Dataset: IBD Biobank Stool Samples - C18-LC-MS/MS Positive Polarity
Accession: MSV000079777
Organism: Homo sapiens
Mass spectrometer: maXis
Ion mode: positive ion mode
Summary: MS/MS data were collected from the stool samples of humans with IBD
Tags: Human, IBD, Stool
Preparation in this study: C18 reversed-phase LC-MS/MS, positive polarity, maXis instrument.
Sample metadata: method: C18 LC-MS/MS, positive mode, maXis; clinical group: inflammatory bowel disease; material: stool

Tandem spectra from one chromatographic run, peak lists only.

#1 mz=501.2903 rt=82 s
weak [<20%] | 115.083; 143.076; 157.129; 186.122; 187.066; 200.178; 228.171; 242.141; 256.157; 257.166; 258.101; 275.126; 299.208; 369.236; 388.210; 501.291
strong [>20%] | 133.057; 185.123; 199.175; 204.092; 227.170; 298.205

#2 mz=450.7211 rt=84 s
strong [>20%] | 110.057; 120.075; 127.047; 129.059; 129.094; 136.071; 181.059; 188.094; 197.145; 199.058; 199.096; 200.090; 201.088; 213.078; 216.085; 218.091; 234.113; 237.113; 244.119; 245.076; 245.104; 300.121

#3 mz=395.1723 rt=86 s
weak [<20%] | 135.058; 140.065; 144.053; 145.054; 148.063; 165.037; 168.068; 175.112; 182.074; 216.052; 235.090; 237.064
strong [>20%] | 119.045; 120.073; 121.070; 136.067; 137.072; 146.052; 187.095; 205.090; 233.077; 250.104

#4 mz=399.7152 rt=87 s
weak [<20%] | 128.082; 129.062; 132.103; 141.099; 143.116; 169.052; 169.092; 180.071; 181.055; 184.093; 203.134; 209.086; 215.129; 283.092; 300.179; 336.157; 337.144; 353.189
strong [>20%] | 129.097; 187.103; 187.137; 226.109

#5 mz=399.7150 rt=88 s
weak [<20%] | 101.067; 115.955; 122.091; 129.097; 132.096; 141.098; 142.117; 146.087; 152.032; 169.092; 184.100; 186.082; 188.105; 191.107; 209.082; 225.092; 254.109; 300.181; 337.139
strong [>20%] | 187.102; 187.138; 226.111

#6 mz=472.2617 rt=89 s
weak [<20%] | 141.098; 155.075; 157.129; 158.127; 171.112; 181.092; 183.106; 187.140; 188.106; 209.088; 213.111; 224.136; 225.170; 226.111; 229.115; 270.138; 288.147; 298.128; 339.183
strong [>20%] | 153.097; 185.122; 187.101

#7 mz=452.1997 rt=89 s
weak [<20%] | 127.046; 129.097; 131.044; 136.072; 157.099; 226.119; 244.128; 333.145; 400.203
strong [>20%] | 120.076; 129.062; 171.070; 172.068; 188.095; 199.066; 200.064; 200.095; 216.090; 217.093; 237.115; 240.083; 318.133

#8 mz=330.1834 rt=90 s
weak [<20%] | 110.058; 127.078; 129.094; 132.094; 139.075; 142.063; 153.092; 154.092; 155.067; 172.099; 181.087; 183.139; 197.120; 199.093; 200.166; 210.150; 217.102; 230.142; 238.142; 267.091
strong [>20%] | 171.103; 229.142

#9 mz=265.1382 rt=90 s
weak [<20%] | 75.956; 93.056; 104.050; 110.062; 118.078; 119.075; 119.991; 121.074; 138.995; 147.101; 155.040; 159.077; 162.083; 176.066; 181.006; 184.961; 215.129; 219.998
strong [>20%] | 103.047; 120.074

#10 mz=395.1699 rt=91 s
weak [<20%] | 121.058; 121.077; 130.040; 137.065; 140.065; 166.079; 185.044; 185.079; 205.083; 212.093; 216.048; 219.136; 230.098; 329.159; 389.446
strong [>20%] | 120.074; 136.067; 146.052; 187.097; 188.059; 233.075; 250.106

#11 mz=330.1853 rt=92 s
weak [<20%] | 98.058; 110.070; 123.045; 128.064; 129.093; 139.122; 141.057; 153.096; 183.140; 199.101; 202.075; 204.873; 208.984; 228.153; 230.144; 231.802; 238.143; 253.085; 313.177; 326.144
strong [>20%] | 171.103; 229.141

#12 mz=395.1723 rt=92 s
weak [<20%] | 107.041; 119.044; 137.072; 140.058; 166.077; 178.040; 185.085; 187.100; 205.083; 213.102; 216.051; 233.078; 249.108; 251.104; 274.119; 348.173
strong [>20%] | 120.073; 136.068; 146.052; 188.057; 191.069; 250.107

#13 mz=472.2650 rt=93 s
weak [<20%] | 153.097; 157.129; 171.107; 173.086; 181.093; 188.104; 199.103; 209.085; 270.132; 288.146; 341.174
strong [>20%] | 185.123; 187.102

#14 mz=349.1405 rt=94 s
weak [<20%] | 116.058; 133.078; 141.065; 144.107; 184.101; 274.120
strong [>20%] | 115.046; 120.078; 130.059; 132.076; 144.077; 158.081; 159.087; 166.083; 169.068; 170.053; 183.086; 187.085; 188.087; 201.101; 245.087; 246.114

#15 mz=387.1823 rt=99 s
weak [<20%] | 124.036; 140.075; 167.076; 170.036; 183.145; 187.069; 205.078; 210.152; 253.161; 269.198; 287.209; 296.201; 314.229; 326.164; 368.182
strong [>20%] | 112.083; 157.101; 225.164; 242.190; 270.185; 313.225; 385.207

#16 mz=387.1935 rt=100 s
weak [<20%] | 124.039; 140.083; 167.080; 170.045; 174.131; 183.149; 187.072; 226.176; 254.188; 269.207; 287.221; 367.205
strong [>20%] | 112.087; 157.106; 205.082; 225.171; 242.200; 270.193; 296.206; 313.233; 368.188; 385.216

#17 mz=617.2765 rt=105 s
weak [<20%] | 143.117; 203.069; 227.100; 266.008; 282.107; 326.157; 343.163; 415.152; 505.178; 599.233
strong [>20%] | 157.094; 185.091; 205.081; 229.116; 292.114; 300.118; 344.173; 389.166; 390.157; 393.961; 475.987; 540.016

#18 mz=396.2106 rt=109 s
weak [<20%] | 107.049; 120.081; 137.077; 146.060; 159.077; 166.084; 185.113; 187.106; 205.098; 215.142; 216.071; 233.092; 234.077; 250.118; 250.163; 251.110; 267.140; 293.113
strong [>20%] | 136.075; 249.159

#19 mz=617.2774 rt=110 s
weak [<20%] | 116.070; 167.082; 195.074; 202.079; 229.116; 335.166; 344.198; 372.159; 413.977; 475.997; 477.986; 504.194
strong [>20%] | 157.096; 185.093; 205.081; 282.107; 292.117; 300.118; 371.161; 389.167; 390.166; 540.007

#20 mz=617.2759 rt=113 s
weak [<20%] | 175.088; 201.123; 203.066; 213.145; 228.137; 255.103; 283.107; 292.116; 371.154; 390.167; 419.209; 455.989; 477.984; 504.192; 540.004; 558.022; 598.263; 617.280
strong [>20%] | 157.096; 185.092; 300.118; 389.167

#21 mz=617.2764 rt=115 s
weak [<20%] | 157.095; 170.042; 208.071; 240.092; 282.108; 292.111; 301.122; 335.161; 380.114; 384.007; 390.170; 393.968; 413.977; 415.144; 477.987; 504.194; 558.032; 560.681
strong [>20%] | 185.092; 300.118; 371.154; 389.165

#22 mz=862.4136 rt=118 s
weak [<20%] | 129.101; 295.137; 312.155; 358.187; 413.230; 440.222; 470.241; 523.250; 643.313
strong [>20%] | 286.135; 304.148; 329.182; 395.187; 458.230; 468.240; 541.251; 559.268; 624.297; 642.307; 660.320; 661.322; 862.410

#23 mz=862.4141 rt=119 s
strong [>20%] | 185.090; 203.101; 228.133; 286.140; 304.148; 305.155; 357.173; 369.175; 412.231; 458.225; 513.265; 524.226; 541.261; 559.268; 561.247; 614.306; 624.297; 632.329; 642.306; 643.306; 660.320; 862.414

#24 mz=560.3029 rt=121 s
strong [>20%] | 133.060; 138.089; 163.036; 173.128; 182.129; 183.116; 183.147; 187.105; 200.139; 201.124; 210.120; 211.109; 217.119; 228.133; 234.121; 267.155; 270.147; 297.159; 298.137; 300.153; 315.163; 393.216

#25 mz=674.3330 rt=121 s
weak [<20%] | 147.077; 165.105; 171.109; 181.100; 187.107; 245.116; 245.151; 276.128; 310.135; 343.201; 359.130; 416.190; 457.204; 656.319
strong [>20%] | 173.128; 199.107; 201.123; 227.102; 258.110; 373.171; 374.173; 474.216

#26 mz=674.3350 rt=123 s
weak [<20%] | 173.128; 186.089; 199.107; 201.123; 217.125; 241.080; 245.114; 257.146; 276.118; 302.169; 333.153; 349.151; 355.163; 355.196; 474.223; 475.217; 674.330
strong [>20%] | 147.077; 227.103; 258.109; 373.171; 374.172

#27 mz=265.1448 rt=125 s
weak [<20%] | 103.050; 104.052; 110.065; 114.085; 116.066; 117.029; 121.078; 123.039; 131.041; 131.056; 141.097; 145.023; 146.052; 149.054; 170.057; 177.050; 197.158; 213.083
strong [>20%] | 120.076; 166.080

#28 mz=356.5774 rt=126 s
weak [<20%] | 101.066; 110.065; 135.041; 141.098; 185.123; 285.214
strong [>20%] | 118.081; 129.060; 132.096; 138.087; 143.115; 145.021; 155.114; 163.033; 171.107; 182.121; 183.106; 189.117; 197.121; 200.131; 210.117; 215.131

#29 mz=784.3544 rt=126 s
weak [<20%] | 126.050; 127.082; 138.048; 159.070; 204.080; 228.126; 246.109; 258.135; 343.156; 344.147; 400.179; 406.164; 425.199; 509.214; 527.226; 540.264; 626.282
strong [>20%] | 155.075; 245.105; 342.152; 399.173; 784.355

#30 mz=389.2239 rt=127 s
weak [<20%] | 110.066; 141.061; 143.111; 157.126; 173.122; 185.119; 204.137; 212.131; 214.144; 244.154; 253.084; 258.135; 266.109; 290.158
strong [>20%] | 131.077; 132.096; 159.070; 159.106; 169.090; 187.099; 203.131; 240.123

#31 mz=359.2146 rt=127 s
weak [<20%] | 102.052; 110.066; 118.081; 170.112; 210.115; 216.135; 228.123; 246.136; 285.213
strong [>20%] | 101.066; 129.060; 132.096; 138.084; 143.113; 155.112; 171.106; 182.121; 183.106; 189.115; 197.121; 200.130; 215.131

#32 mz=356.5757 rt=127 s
weak [<20%] | 116.066; 130.080; 132.097; 136.071; 141.096; 155.110; 189.116; 189.151; 209.119; 285.211
strong [>20%] | 118.081; 129.059; 138.086; 143.112; 163.031; 171.106; 181.124; 182.121; 183.105; 197.119; 200.131; 215.130

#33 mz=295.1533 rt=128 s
weak [<20%] | 91.050; 137.074
strong [>20%] | 119.044; 136.070

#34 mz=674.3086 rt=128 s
weak [<20%] | 147.070; 171.104; 173.121; 226.108; 241.071; 245.103; 258.098; 259.098; 276.117; 287.120; 302.158; 310.127; 328.137; 333.141; 355.147; 374.160; 474.201; 674.306
strong [>20%] | 199.099; 201.114; 227.093; 373.157

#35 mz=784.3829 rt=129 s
weak [<20%] | 127.087; 155.081; 159.078; 228.133; 258.144; 343.168; 344.166; 386.203; 400.189; 443.227; 509.233; 510.223; 527.245; 528.248
strong [>20%] | 245.113; 342.166; 399.188; 784.382

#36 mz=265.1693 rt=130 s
weak [<20%] | 103.059; 116.079; 121.090; 141.110; 145.033; 149.068; 167.098; 177.062; 181.140; 228.183
strong [>20%] | 120.087; 166.095

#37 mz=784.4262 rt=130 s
weak [<20%] | 127.093; 155.089; 159.085; 228.146; 245.126; 246.128; 258.158; 266.128; 275.185; 343.188; 386.223; 400.212; 443.248; 509.261; 527.273; 540.305; 626.352
strong [>20%] | 342.184; 399.208; 784.423

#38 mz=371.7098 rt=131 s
weak [<20%] | 111.080; 143.124; 144.072; 156.086; 159.084; 173.066; 183.125; 189.097; 200.082; 201.134; 217.095; 228.115; 231.107; 244.125; 251.163; 274.117; 290.179
strong [>20%] | 110.077; 199.082; 225.110; 243.122; 256.106

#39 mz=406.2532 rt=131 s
weak [<20%] | 148.068; 161.082; 166.071; 185.174; 195.096; 195.122; 209.102; 226.166; 254.164; 315.181; 324.146; 337.205
strong [>20%] | 110.077; 113.076; 129.109; 156.085; 199.117; 213.109; 216.109; 227.115; 245.126; 355.213

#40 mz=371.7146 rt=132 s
weak [<20%] | 111.082; 143.127; 144.074; 153.074; 156.086; 166.070; 173.065; 183.124; 189.098; 200.087; 201.136; 217.096; 229.133; 244.127; 257.110; 274.121
strong [>20%] | 110.078; 199.084; 225.112; 243.124; 256.109

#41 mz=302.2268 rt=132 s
weak [<20%] | 110.079; 132.110; 144.129; 171.124; 185.108; 209.116; 231.185; 244.155
strong [>20%] | 143.127; 227.128

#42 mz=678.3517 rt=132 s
weak [<20%] | 110.076; 155.093; 159.086; 171.120; 186.098; 229.171; 246.130; 259.122; 287.152; 385.192; 389.208; 406.232; 416.219; 435.232; 437.238; 678.352
strong [>20%] | 120.088; 165.112; 245.128; 276.152; 333.178; 434.231

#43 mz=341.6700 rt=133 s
weak [<20%] | 102.052; 111.070; 122.068; 141.098; 156.072; 159.071; 166.055; 166.080; 176.077; 207.082; 212.085; 221.097; 235.075; 249.090; 252.101; 253.086; 267.102; 288.100; 289.086
strong [>20%] | 110.068; 306.111; 324.122

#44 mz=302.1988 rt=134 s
weak [<20%] | 132.097; 144.116; 171.107; 209.097; 231.162; 244.133
strong [>20%] | 143.114; 227.107

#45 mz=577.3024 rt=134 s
weak [<20%] | 120.062; 136.072; 171.108; 185.087; 226.075; 272.152; 278.128; 300.183; 355.190; 391.207; 559.290
strong [>20%] | 159.072; 159.108; 187.102; 203.096; 216.092; 221.107; 242.105; 244.086; 260.117; 357.167; 373.198

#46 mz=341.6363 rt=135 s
weak [<20%] | 111.060; 120.065; 122.056; 141.084; 155.101; 156.055; 169.075; 176.059; 186.098; 207.063; 212.066; 221.075; 225.071; 229.091; 249.065; 252.076; 253.061; 267.074; 288.070
strong [>20%] | 110.057; 306.079; 324.086

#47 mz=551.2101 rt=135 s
weak [<20%] | 159.069; 171.089; 187.047; 195.086; 197.102; 197.139; 215.111; 300.091; 324.120; 428.196; 525.199; 534.189; 542.222
strong [>20%] | 129.085; 133.044; 136.058; 163.018; 203.076; 229.063; 229.088; 240.102; 246.113

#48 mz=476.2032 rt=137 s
weak [<20%] | 145.040; 155.094; 163.014; 184.089; 195.085; 202.095; 213.089; 219.102; 229.086; 230.116; 259.111; 345.126; 371.176
strong [>20%] | 143.097; 171.088; 173.103; 183.086; 201.095; 240.100; 241.103; 258.107; 343.185

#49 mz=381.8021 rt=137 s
weak [<20%] | 112.071; 117.049; 127.032; 129.082; 171.052; 172.048; 173.065; 173.103; 199.079; 201.059; 203.089; 221.097; 227.070; 237.100; 255.109; 287.110; 304.132
strong [>20%] | 110.055; 120.063; 156.054; 244.129; 341.168

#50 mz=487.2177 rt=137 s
weak [<20%] | 124.021; 144.099; 145.040; 169.036; 172.090; 183.086; 185.137; 186.060; 200.111; 211.077; 229.085; 258.073; 284.156; 300.113; 399.167
strong [>20%] | 143.097; 170.020; 171.088; 187.044; 204.068; 228.101; 317.135

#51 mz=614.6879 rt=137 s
strong [>20%] | 110.055; 116.053; 130.032; 136.057; 147.053; 163.015; 164.024; 173.104; 175.043; 187.042; 209.107; 213.056; 215.107; 240.065; 243.099; 245.079; 263.101; 266.039; 283.063; 286.059; 526.185; 555.178

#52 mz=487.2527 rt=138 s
weak [<20%] | 124.030; 144.110; 145.050; 172.102; 183.099; 185.151; 186.073; 188.060; 200.124; 211.091; 229.104; 258.089; 272.140; 284.176; 300.133; 317.158
strong [>20%] | 143.107; 170.032; 171.100; 187.057; 204.083; 228.117

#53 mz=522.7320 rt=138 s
strong [>20%] | 102.046; 110.063; 116.060; 136.066; 141.090; 156.064; 163.026; 169.084; 171.063; 175.106; 197.076; 199.055; 214.102; 216.082; 217.100; 244.074; 255.127; 256.128; 272.152; 300.097; 385.224; 486.267

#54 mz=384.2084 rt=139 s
weak [<20%] | 98.053; 102.047; 127.042; 129.092; 130.077; 174.084; 195.097; 199.165; 215.123; 226.138; 245.150; 314.146
strong [>20%] | 110.063; 147.101; 156.065; 157.121; 173.078; 185.115; 201.072; 244.148; 341.193; 342.197

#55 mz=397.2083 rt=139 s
weak [<20%] | 111.065; 112.079; 120.071; 129.093; 141.092; 163.028; 166.047; 188.134; 197.115; 199.090; 215.124; 255.125; 326.160
strong [>20%] | 110.063; 136.065; 173.116; 175.106; 187.096; 187.130; 277.122; 294.150; 343.184

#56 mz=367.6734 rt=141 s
weak [<20%] | 104.045; 130.077; 137.068; 157.122; 170.124; 198.118; 226.139; 227.125; 233.112; 235.127; 245.151; 252.153; 302.158; 360.166
strong [>20%] | 129.093; 136.066; 147.102; 169.122; 197.114; 244.148

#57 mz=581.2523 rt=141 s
weak [<20%] | 184.094; 213.072; 235.092; 312.134; 317.125; 446.173; 563.244
strong [>20%] | 101.063; 120.072; 185.078; 201.108; 207.098; 212.088; 216.083; 217.081; 219.119; 230.096; 329.158; 345.131; 347.168; 363.141; 464.180

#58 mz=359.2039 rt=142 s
weak [<20%] | 101.064; 110.063; 129.056; 136.065; 152.096; 156.069; 166.074; 182.115; 184.084; 184.102; 197.116; 200.124; 208.082; 225.106; 230.105; 242.132; 246.126
strong [>20%] | 118.077; 131.108; 183.100; 228.118; 229.102

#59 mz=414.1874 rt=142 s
weak [<20%] | 102.048; 129.093; 130.040; 130.077; 141.092; 147.102; 156.090; 183.098; 187.058; 244.075; 251.131; 260.177
strong [>20%] | 110.063; 183.136; 195.073; 197.113; 201.109; 202.111; 215.123; 227.086; 314.123; 357.224

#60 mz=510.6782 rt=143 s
weak [<20%] | 110.053; 133.039; 157.108; 166.071; 183.120; 185.099; 213.053; 216.107; 225.087; 231.079; 239.075; 253.078; 299.124; 312.105; 329.129; 411.117; 454.132; 464.117; 482.123
strong [>20%] | 215.105; 230.077; 295.082

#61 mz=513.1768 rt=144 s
weak [<20%] | 157.094; 216.088; 225.068; 230.056; 253.055; 299.097; 312.078; 329.100
strong [>20%] | 185.082; 215.086; 295.056

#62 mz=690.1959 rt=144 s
weak [<20%] | 171.033; 171.106; 187.061; 189.040; 199.094; 201.072; 215.049; 302.059; 305.041; 376.096; 385.077; 401.102; 404.085; 474.138; 484.121; 503.127; 601.168
strong [>20%] | 286.033; 304.039; 375.094; 403.082; 502.125

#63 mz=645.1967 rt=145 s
weak [<20%] | 171.069; 172.029; 173.084; 185.046; 201.072; 214.101; 217.030; 225.067; 234.051; 243.092; 272.092; 273.050; 274.036; 285.083; 355.144; 386.107; 387.092; 645.195
strong [>20%] | 131.085; 242.089; 302.096; 404.113
